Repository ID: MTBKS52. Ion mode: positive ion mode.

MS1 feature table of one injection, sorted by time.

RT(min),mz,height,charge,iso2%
3.14,112.961,1.5e1,-,-
3.14,172.003,9.1e0,-,-
3.16,294.167,2.0e1,-,-
3.17,186.962,2.9e1,-,-
3.17,143.967,8.7e0,-,-
3.18,102.017,1.3e1,-,-
3.18,112.018,1.1e1,-,-
3.20,192.073,2.0e1,-,-
3.20,209.100,1.4e1,-,-
3.20,130.970,5.2e1,-,-
3.20,111.023,3.0e1,-,-
3.20,321.154,1.8e1,-,-
3.20,139.025,8.1e0,-,-
3.21,291.153,3.8e1,-,-
3.22,307.170,2.6e1,-,-
3.23,145.933,1.2e1,-,-
3.26,111.989,1.2e1,-,-
3.26,158.007,3.2e1,-,-
3.27,110.020,8.1e0,-,-
3.28,102.014,9.4e0,-,-
3.29,159.972,1.2e1,-,-
3.30,186.965,3.4e1,-,-
3.33,111.986,1.4e1,-,-
3.33,154.994,9.7e0,-,-
3.34,128.954,4.6e1,-,-
3.34,100.512,9.1e0,-,-
3.34,143.966,8.1e0,-,-
3.35,117.933,9.1e0,-,-
3.37,158.006,2.3e1,-,-
3.38,130.013,1.7e1,-,-
3.38,599.173,1.6e1,-,-
3.40,141.967,3.3e1,-,-
3.41,551.928,1.2e1,-,-
3.41,117.938,1.2e1,-,-
3.42,128.956,4.8e1,-,-
3.42,145.933,1.4e1,-,-
3.42,249.166,1.0e1,-,-
3.43,147.048,1.3e1,-,-
3.43,112.962,1.3e1,-,-
3.44,102.016,1.4e1,-,-
3.44,115.967,1.0e1,-,-
3.45,303.153,4.7e1,-,-
3.45,186.963,3.2e1,-,-
3.45,303.887,9.1e0,-,-
3.48,156.970,1.2e1,-,-
3.50,112.020,1.1e1,-,-
3.53,159.967,9.1e0,-,-
3.54,117.098,9.1e0,-,-
3.56,141.963,3.3e1,-,-
3.57,436.175,3.7e1,-,-
3.57,169.987,9.1e0,-,-
3.60,680.084,1.5e1,-,-
3.61,436.185,4.4e1,-,-
3.61,112.966,1.0e1,-,-
3.62,579.147,2.5e1,-,-
3.63,110.018,1.0e1,-,-
3.64,186.962,2.8e1,-,-
3.66,145.935,1.6e1,-,-
3.67,449.112,2.6e1,-,-
3.67,191.149,1.5e1,-,-
3.67,171.999,1.1e1,-,-
3.69,147.051,1.6e1,-,-
3.69,159.967,9.1e0,-,-
3.70,141.966,2.8e1,-,-
3.70,263.147,1.3e1,-,-
3.70,773.223,8.1e0,-,-
3.72,437.206,2.1e1,-,-
3.72,112.019,1.2e1,-,-
3.72,616.269,8.1e0,-,-
3.73,186.964,3.4e1,-,-
3.73,130.008,1.4e1,-,-
3.73,117.937,1.2e1,-,-
3.73,159.972,1.0e1,-,-
3.75,158.008,3.4e1,-,-
3.75,115.967,1.3e1,-,-
3.76,111.990,1.3e1,-,-
3.76,112.959,1.1e1,-,-
3.77,596.172,1.8e1,-,-
3.77,110.019,1.0e1,-,-
3.78,265.164,3.7e1,-,-
3.79,635.082,5.1e1,-,-
3.79,1183.300,1.1e1,-,-
3.79,725.071,1.1e1,-,-
3.79,584.883,1.1e1,-,-
3.79,924.137,1.0e1,-,-
3.80,680.081,4.8e1,-,-
3.80,609.116,2.4e1,-,-
3.80,634.580,2.2e1,-,-
3.80,601.133,8.1e0,-,-
3.81,338.555,2.5e1,-,-
3.81,318.042,2.0e1,-,-
3.81,1218.242,1.2e1,-,-
3.81,926.160,8.1e0,-,-
3.81,339.051,1.1e1,-,-
3.81,156.974,1.0e1,-,-
3.83,585.328,8.1e0,-,-
3.84,111.024,2.4e1,-,-
3.85,111.022,2.9e1,-,-
3.85,186.961,2.6e1,-,-
3.85,139.029,9.1e0,-,-
3.86,114.973,1.1e1,-,-
3.86,603.131,3.1e1,-,-
3.86,145.935,1.4e1,-,-
3.87,614.147,1.8e1,-,-
3.88,587.145,2.7e1,-,-
3.89,595.164,9.0e0,-,-
3.89,100.513,8.1e0,-,-
3.92,667.090,1.9e1,-,-
3.93,401.160,9.1e0,-,-
3.96,141.964,3.5e1,-,-
3.96,130.016,1.2e1,-,-
3.96,436.178,8.1e0,-,-
3.97,581.153,4.8e1,-,-
3.97,111.990,1.3e1,-,-
3.97,727.215,5.0e1,-,-
3.97,325.147,2.2e1,-,-
3.97,117.940,8.1e0,-,-
3.97,112.957,8.1e0,-,-
3.98,158.008,3.4e1,-,-
3.98,169.989,1.1e1,-,-
3.98,110.021,1.0e1,-,-
4.00,337.065,2.9e1,-,-
4.01,111.024,3.3e1,-,-
4.01,114.974,1.3e1,-,-
4.02,112.020,2.1e1,-,-
4.02,102.015,1.1e1,-,-
4.02,100.509,9.1e0,-,-
4.03,128.954,4.6e1,-,-
4.03,652.816,2.0e1,-,-
4.04,432.285,1.4e1,-,-
4.04,145.938,1.2e1,-,-
4.05,588.144,2.0e1,-,-
4.05,1748.371,1.9e1,-,-
4.06,592.119,5.2e1,2,-
4.06,591.618,3.6e1,1,-
4.06,666.088,2.2e1,-,-
4.06,618.578,1.8e1,-,-
4.06,110.019,9.1e0,-,-
4.08,1069.114,2.0e1,-,-
4.09,727.213,2.7e1,-,-
4.09,111.984,1.6e1,-,-
4.09,613.150,1.1e1,-,-
4.10,611.173,4.6e1,-,-
4.10,115.968,1.2e1,-,-
4.10,610.265,1.2e1,-,-
4.11,322.190,1.4e1,-,-
4.11,145.932,1.3e1,-,-
4.11,172.001,1.0e1,-,-
4.11,143.964,1.0e1,-,-
4.13,448.101,3.7e1,-,-
4.13,110.019,9.1e0,-,-
4.15,664.085,2.2e1,-,-
4.15,592.115,2.0e1,-,-
4.16,330.561,1.5e1,-,-
4.17,568.166,4.1e1,-,-
4.17,111.023,3.6e1,-,-
4.19,102.020,1.4e1,-,-
4.20,100.510,8.1e0,-,-
4.22,114.975,1.4e1,-,-
4.23,757.220,1.4e1,-,-
4.24,156.973,1.0e1,-,-
4.25,117.938,9.1e0,-,-
4.25,159.968,8.1e0,-,-
4.26,186.963,3.6e1,-,-
4.27,145.937,1.5e1,-,-
4.28,529.057,1.4e1,-,-
4.29,143.043,1.1e1,-,-
4.31,186.960,3.3e1,-,-
4.31,612.159,9.1e0,-,-
4.32,110.019,1.1e1,-,-
4.33,128.956,4.3e1,-,-
4.34,102.013,1.2e1,-,-
4.35,115.967,1.3e1,-,-
4.36,186.962,3.5e1,-,-
4.36,158.006,3.0e1,-,-
4.38,327.171,4.3e1,-,-
4.38,114.976,1.2e1,-,-
4.38,171.997,1.0e1,-,-
4.39,756.209,1.8e1,-,-
4.40,566.172,2.1e1,-,-
4.40,105.035,1.7e1,-,-
4.40,771.222,9.1e0,-,-
4.41,577.176,9.1e0,-,-
4.41,679.109,5.0e1,-,-
4.42,841.131,3.6e1,-,-
4.42,647.180,2.9e1,-,-
4.42,1302.271,1.7e1,-,-
4.42,169.988,1.3e1,-,-
4.42,651.618,1.2e1,-,-
4.44,235.182,1.8e1,-,-
4.46,155.039,1.5e1,-,-
4.47,141.966,3.5e1,-,-
4.49,626.189,2.4e1,-,-
4.50,159.970,1.2e1,-,-
4.52,801.219,1.9e1,-,-
4.52,716.155,2.7e1,-,-
4.52,156.973,1.3e1,-,-
4.53,699.137,1.1e1,-,-
4.54,279.174,3.6e1,-,-
4.55,112.019,1.9e1,-,-
